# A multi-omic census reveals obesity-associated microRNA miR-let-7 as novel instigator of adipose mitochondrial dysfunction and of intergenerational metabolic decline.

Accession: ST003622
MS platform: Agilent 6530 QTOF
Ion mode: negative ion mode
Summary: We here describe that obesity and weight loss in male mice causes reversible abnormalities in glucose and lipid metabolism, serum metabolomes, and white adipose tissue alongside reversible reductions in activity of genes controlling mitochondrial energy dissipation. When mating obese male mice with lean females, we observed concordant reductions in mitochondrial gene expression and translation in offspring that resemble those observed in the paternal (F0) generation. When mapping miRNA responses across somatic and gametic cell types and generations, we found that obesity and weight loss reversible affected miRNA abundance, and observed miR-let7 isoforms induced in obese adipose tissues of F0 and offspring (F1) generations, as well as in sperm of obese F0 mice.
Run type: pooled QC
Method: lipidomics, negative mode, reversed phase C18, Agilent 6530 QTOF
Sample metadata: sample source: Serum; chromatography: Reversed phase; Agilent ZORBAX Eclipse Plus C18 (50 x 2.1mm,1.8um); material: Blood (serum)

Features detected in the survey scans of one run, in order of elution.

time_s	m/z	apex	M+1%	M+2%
604	1020.8835	5.2e2	-	-
604	128.0346	5.1e2	-	-
604	227.2034	5.1e2	-	-
604	307.9968	4.9e2	-	-
604	773.0053	4.6e2	-	-
604	457.9997	4.4e2	-	-
604	997.0169	4.0e2	-	-
604	150.9976	7.4e2	-	-
604	156.0270	6.0e2	-	-
604	553.0246	5.5e2	-	-
604	732.9912	5.5e2	-	-
604	384.9985	5.4e2	-	-
604	415.3048	5.4e2	-	-
604	807.0024	5.4e2	-	-
604	397.2251	4.8e2	-	-
604	483.1307	4.7e2	-	-
605	504.9986	1.2e3	-	-
605	225.0180	9.6e2	-	-
605	240.0979	8.4e2	-	-
605	217.1582	7.7e2	-	-
605	325.1816	6.1e2	-	-
605	335.2170	4.5e2	-	-
608	284.2652	7.3e2	-	-
608	146.9691	7.0e2	-	-
608	221.0013	6.3e2	-	-
608	465.0057	5.6e2	-	-
608	710.9972	5.0e2	-	-
608	382.1301	4.5e2	-	-
608	291.1976	1.0e3	-	-
608	423.1351	7.8e2	-	-
608	311.1690	7.6e2	-	-
608	181.0702	7.1e2	-	-
608	686.9972	6.6e2	-	-
608	195.9887	5.1e2	-	-
608	373.2004	5.0e2	-	-
608	1047.9131	4.3e2	-	-
608	930.9905	3.9e2	-	-
608	485.0119	9.6e2	-	-
608	219.0054	9.0e2	-	-
608	499.0296	6.1e2	-	-
608	269.2456	6.0e2	-	-
608	233.0320	5.8e2	-	-
608	687.0162	5.4e2	-	-
608	139.0069	5.2e2	-	-
608	1110.9330	5.1e2	-	-
608	242.0641	4.9e2	-	-
608	284.0303	4.5e2	-	-
609	253.2167	1.2e3	-	-
609	288.0235	8.9e2	-	-
609	389.0287	7.4e2	-	-
609	161.0447	6.7e2	-	-
609	212.0995	6.2e2	-	-
609	643.2167	5.6e2	-	-
609	915.0107	5.6e2	-	-
609	449.1532	4.1e2	-	-
610	365.0308	1.4e3	-	-
610	179.0556	7.9e2	-	-
610	472.0105	6.6e2	-	-
611	526.9844	1.2e3	-	-
611	155.0288	9.1e2	-	-
611	675.0201	7.8e2	-	-
611	955.0218	7.4e2	-	-
611	101.0179	7.3e2	-	-
611	138.0196	7.0e2	-	-
611	374.0187	6.2e2	-	-
611	827.0010	5.9e2	-	-
611	768.9942	5.3e2	-	-
611	620.0222	4.7e2	-	-
612	305.1654	1.3e3	-	-
612	220.9986	1.0e3	-	-
612	340.1222	6.7e2	-	-
612	182.9891	6.2e2	-	-
612	151.0009	5.6e2	-	-
612	464.1346	5.3e2	-	-
612	611.0160	5.1e2	-	-
612	680.9928	5.0e2	-	-
612	142.1488	4.3e2	-	-
612	924.9722	4.1e2	-	-
613	587.0025	1.0e3	-	-
613	454.1218	7.8e2	-	-
613	499.1744	6.5e2	-	-
613	656.8821	5.2e2	-	-
613	575.0187	5.1e2	-	-
613	347.1486	5.0e2	-	-
613	486.9913	4.4e2	-	-
613	538.0253	4.0e2	-	-
613	531.0024	1.1e3	-	-
613	794.7561	9.5e2	-	-
613	234.9743	6.2e2	-	-
613	795.7697	5.2e2	-	-
613	241.2160	5.2e2	-	-
613	361.1278	4.0e2	-	-
613	302.9983	7.9e2	-	-
613	663.0255	6.2e2	-	-
613	800.9780	4.0e2	-	-
614	197.0497	1.2e3	-	-
614	197.9632	9.0e2	-	-
614	1037.0046	7.5e2	-	-
614	102.9340	6.9e2	-	-
614	772.9933	5.9e2	-	-
614	403.1223	5.4e2	-	-
614	635.0152	5.0e2	-	-
614	839.0118	4.9e2	-	-
614	512.9799	4.8e2	-	-
614	411.0169	3.9e2	-	-
614	978.9820	3.9e2	-	-
615	119.1562	1.3e3	-	-
615	307.0253	1.0e3	-	-
615	253.2192	9.2e2	-	-
615	356.9668	8.1e2	-	-
615	217.1638	7.7e2	-	-
615	375.1771	6.8e2	-	-
615	467.3015	6.7e2	-	-
615	838.7829	6.3e2	-	-
615	622.0055	5.5e2	-	-
615	936.9917	5.1e2	-	-
615	635.0209	4.9e2	-	-
615	307.9953	4.8e2	-	-
615	717.0187	4.6e2	-	-
615	417.3207	4.4e2	-	-
615	848.9876	4.0e2	-	-
615	389.2895	1.0e3	-	-
615	179.0582	8.5e2	-	-
615	778.7594	8.1e2	46	-
615	441.2508	5.6e2	-	-
615	198.0282	4.7e2	-	-
615	732.9823	4.3e2	-	-
615	997.0053	4.1e2	-	-
616	217.1218	1.3e3	-	-
616	473.3995	1.3e3	-	-
616	487.3068	7.7e2	-	-
616	171.0982	6.7e2	-	-
616	854.9950	5.6e2	-	-
616	285.1802	1.3e3	31	-
616	567.0142	9.1e2	-	-
616	724.9977	7.5e2	-	-
616	269.2425	6.6e2	-	-
616	367.3535	5.0e2	-	-
616	947.0043	4.2e2	-	-
616	1062.0073	4.2e2	-	-
616	1034.3394	1.1e3	-	-
616	447.0275	1.0e3	-	-
616	466.3098	8.1e2	-	-
616	403.1164	7.0e2	-	-
617	611.3081	9.5e2	-	-
617	522.9963	8.9e2	-	-
617	356.9652	8.8e2	-	-
617	892.8266	7.3e2	60	-
617	397.2254	6.4e2	-	-
617	499.1674	6.0e2	-	-
617	225.9985	5.7e2	-	-
617	159.1130	5.7e2	-	-
617	474.4039	4.4e2	-	-
617	487.3121	4.3e2	-	-
617	770.9974	4.1e2	-	-
617	654.9902	4.0e2	-	-
619	335.0340	1.3e3	-	-
619	642.9927	1.0e3	-	-
619	174.0016	9.3e2	-	-
619	806.9924	8.4e2	-	-
619	581.0313	5.9e2	-	-
619	826.9884	5.5e2	-	-
619	538.0180	4.9e2	-	-
619	233.0276	4.7e2	-	-
619	888.9960	4.6e2	-	-
619	189.0864	4.4e2	-	-
619	523.0066	9.7e2	-	-
619	482.1499	9.3e2	-	-
619	253.0328	8.8e2	-	-
619	240.0974	7.7e2	-	-
619	238.9973	7.1e2	-	-
619	792.0257	5.7e2	-	-
619	284.0362	5.5e2	-	-
619	539.9999	5.4e2	-	-
619	562.9711	5.4e2	-	-
619	726.9835	4.7e2	-	-
619	223.1795	9.2e2	-	-
619	553.0250	6.8e2	-	-
619	430.1565	5.4e2	-	-
619	242.0602	5.1e2	-	-
620	101.0038	1.3e3	-	-
620	269.0891	1.3e3	-	-
620	282.2514	9.0e2	-	-
620	604.9985	8.0e2	-	-
620	732.9953	6.5e2	-	-
622	100.9998	1.2e3	-	-
622	160.9774	1.1e3	-	-
622	203.0299	8.3e2	-	-
622	282.9738	7.8e2	-	-
622	423.1305	7.7e2	-	-
622	311.1658	7.0e2	-	-
622	128.0351	5.9e2	-	-
622	918.8513	5.7e2	-	-
622	467.0007	4.7e2	-	-
622	947.0230	4.2e2	-	-
622	113.1015	7.7e2	-	-
622	650.9876	5.3e2	-	-
622	1080.9803	4.1e2	-	-
622	865.0196	4.0e2	-	-
622	285.0085	4.0e2	-	-
622	643.2233	4.0e2	-	-
622	710.0238	9.1e2	-	-
622	240.9768	8.9e2	-	-
622	456.0255	5.6e2	-	-
622	580.3930	5.0e2	-	-
622	941.0044	4.8e2	-	-
622	325.1777	4.7e2	-	-
622	636.0071	4.5e2	-	-
622	770.9881	4.5e2	-	-
622	440.9989	1.3e3	-	-
622	241.0950	4.6e2	-	-
623	285.1829	1.4e3	-	-
623	587.0002	1.1e3	-	-
623	341.1098	1.1e3	-	-
623	301.0077	7.8e2	-	-
623	233.0316	6.7e2	-	-
623	930.9810	6.5e2	-	-
623	1037.0131	6.3e2	-	-
623	225.9947	5.9e2	-	-
623	547.0138	5.7e2	-	-
623	813.0096	5.5e2	-	-
623	842.9742	5.2e2	-	-
623	635.0279	4.0e2	-	-
623	389.2859	9.9e2	-	-
623	983.0017	9.5e2	-	-
623	241.2133	5.6e2	-	-
623	718.9866	5.4e2	-	-
623	158.9366	5.3e2	-	-
623	430.9693	4.5e2	-	-
623	288.0091	1.2e3	-	-
623	783.0224	9.1e2	-	-
623	219.0058	8.3e2	-	-
623	454.1147	7.4e2	-	-
623	197.9643	6.8e2	-	-
623	348.9665	5.9e2	-	-
623	773.0003	5.4e2	-	-
623	850.9918	4.0e2	-	-
623	449.0018	1.3e3	-	-
623	253.0291	1.1e3	-	-
623	256.2370	1.0e3	-	-
623	629.0114	5.5e2	-	-
623	656.8845	4.6e2	-	-
623	627.2129	4.4e2	-	-
624	505.0000	9.7e2	-	-
624	284.2688	7.2e2	-	-
624	472.0016	6.4e2	-	-
624	499.1690	6.0e2	-	-
624	493.0197	5.2e2	-	-
624	860.9915	4.9e2	-	-
624	696.9910	4.0e2	-	-
624	924.9618	3.9e2	-	-
625	695.0057	1.2e3	-	-
625	309.1735	1.1e3	-	-
625	389.0278	9.8e2	-	-
625	487.3004	6.3e2	-	-
625	234.9748	6.0e2	-	-
625	483.1371	5.7e2	-	-
625	102.9335	5.0e2	-	-
625	486.9892	4.8e2	-	-
625	307.9981	4.6e2	-	-
625	203.1017	4.5e2	-	-
626	417.0353	1.2e3	-	-
626	1176.7882	9.2e2	-	-
626	319.2307	7.5e2	-	-
626	806.9955	6.8e2	-	-
626	156.0264	5.8e2	-	-
626	373.2040	5.6e2	-	-
626	739.0129	5.0e2	-	-
626	512.9695	4.7e2	-	-
626	480.9746	4.4e2	-	-
626	528.4485	4.2e2	-	-
627	383.0118	6.9e2	-	-
627	1079.9769	6.6e2	-	-
627	663.0224	5.1e2	-	-
627	217.1207	1.4e3	-	-
627	155.0056	1.3e3	-	-
627	1176.7789	8.7e2	52	-
627	299.1422	7.8e2	-	-
627	311.1661	6.8e2	-	-
627	375.1822	5.8e2	-	-
627	848.9731	5.1e2	-	-
627	612.3114	4.8e2	-	-
627	880.0376	4.2e2	-	-
627	341.1132	1.2e3	-	-
627	277.1823	1.0e3	-	-
627	906.8556	5.5e2	-	-
627	859.0058	5.2e2	-	-
627	636.0140	4.7e2	-	-
627	851.0089	4.5e2	-	-
627	417.3210	4.1e2	-	-
630	321.0049	1.1e3	-	-
630	409.3100	1.0e3	-	-
630	465.0168	5.2e2	-	-
630	447.0347	1.1e3	-	-
630	121.0327	1.0e3	-	-
630	150.9981	7.5e2	-	-
630	466.3072	6.5e2	-	-
630	142.1184	6.2e2	-	-
630	554.0087	5.1e2	-	-
630	778.9861	5.1e2	-	-
630	848.9915	4.6e2	-	-
631	159.0766	1.0e3	-	-
631	471.0303	6.5e2	-	-
631	469.2082	6.5e2	-	-
631	454.1177	6.4e2	-	-
631	553.0328	6.0e2	-	-
631	146.9715	5.2e2	-	-
631	924.9729	4.2e2	-	-
631	769.0047	4.1e2	-	-
631	1034.3425	9.1e2	-	-
631	202.0315	8.3e2	-	-
631	520.9694	8.1e2	-	-
631	464.1363	5.4e2	-	-
631	353.2034	8.7e2	-	-
631	580.3941	5.6e2	-	-
631	814.9986	5.1e2	-	-
631	981.3608	4.0e2	-	-
633	203.0256	8.0e2	-	-
633	130.9433	7.6e2	-	-
633	139.0069	6.7e2	-	-
633	874.0273	5.9e2	-	-
633	242.0636	5.8e2	-	-
633	865.0242	5.7e2	-	-
633	339.2006	5.6e2	-	-
633	271.0848	5.3e2	-	-
633	269.2438	5.0e2	-	-
633	435.1585	4.7e2	-	-
634	197.0493	1.4e3	-	-
634	341.1069	9.1e2	-	-
634	1037.0072	8.1e2	-	-
634	724.9936	7.8e2	-	-
634	234.9764	6.4e2	-	-
634	171.0976	5.7e2	-	-
634	319.2265	5.7e2	-	-
634	396.9851	5.6e2	-	-
634	914.9998	5.6e2	-	-
634	551.2242	5.3e2	-	-
634	61.0185	4.9e2	-	-
634	1012.9814	4.7e2	-	-
634	486.0127	4.3e2	-	-
634	568.9964	4.2e2	-	-
635	335.0326	1.2e3	-	-
635	438.9698	1.0e3	-	-
635	731.0141	1.0e3	-	-
635	642.9993	7.8e2	-	-
635	581.0249	7.7e2	-	-
635	522.9999	7.6e2	-	-
635	319.2318	6.9e2	-	-
635	915.0123	6.1e2	-	-
635	379.0879	5.3e2	-	-
635	385.0002	5.3e2	-	-
635	620.0209	4.6e2	-	-
635	161.0439	4.5e2	-	-
635	808.9843	4.1e2	-	-
638	499.0354	9.2e2	-	-
638	219.0081	8.6e2	-	-
638	181.0704	6.6e2	-	-
638	483.1417	4.7e2	-	-
638	970.9873	4.5e2	-	-
638	340.1234	1.0e3	-	-
638	478.9875	9.0e2	-	-
638	529.0138	7.8e2	-	-
638	284.2664	6.8e2	-	-
638	826.9901	5.0e2	-	-
638	814.9850	4.1e2	-	-
638	642.9906	9.3e2	-	-
638	383.1708	8.8e2	-	-
638	806.9936	7.0e2	-	-
638	217.1654	6.4e2	-	-
638	786.0098	5.0e2	-	-
638	894.9858	4.4e2	-	-
641	711.0079	6.5e2	-	-
641	822.7886	5.8e2	-	-
641	493.0188	5.5e2	-	-
641	688.9915	5.1e2	-	-
641	441.2531	4.9e2	-	-
641	486.9949	4.9e2	-	-
641	693.0212	4.6e2	-	-
641	676.9745	4.6e2	-	-
641	1060.9826	4.2e2	-	-
641	203.0299	1.1e3	-	-
641	920.8638	9.2e2	57	-
641	593.0204	8.3e2	-	-
641	422.9955	7.7e2	-	-
641	379.0839	7.0e2	-	-
641	203.1019	6.4e2	-	-
641	1062.0035	4.5e2	-	-
641	160.0617	4.5e2	-	-
641	739.0006	4.0e2	-	-
642	291.1991	1.2e3	-	-
642	466.3122	8.8e2	-	-
642	182.9912	7.9e2	-	-
642	390.0045	7.4e2	-	-
642	382.1337	6.3e2	-	-
644	553.0243	7.1e2	-	-
644	499.1719	6.5e2	-	-
644	159.1099	6.4e2	-	-
644	200.9698	4.5e2	-	-
644	142.1478	4.3e2	-	-
644	457.9974	4.0e2	-	-
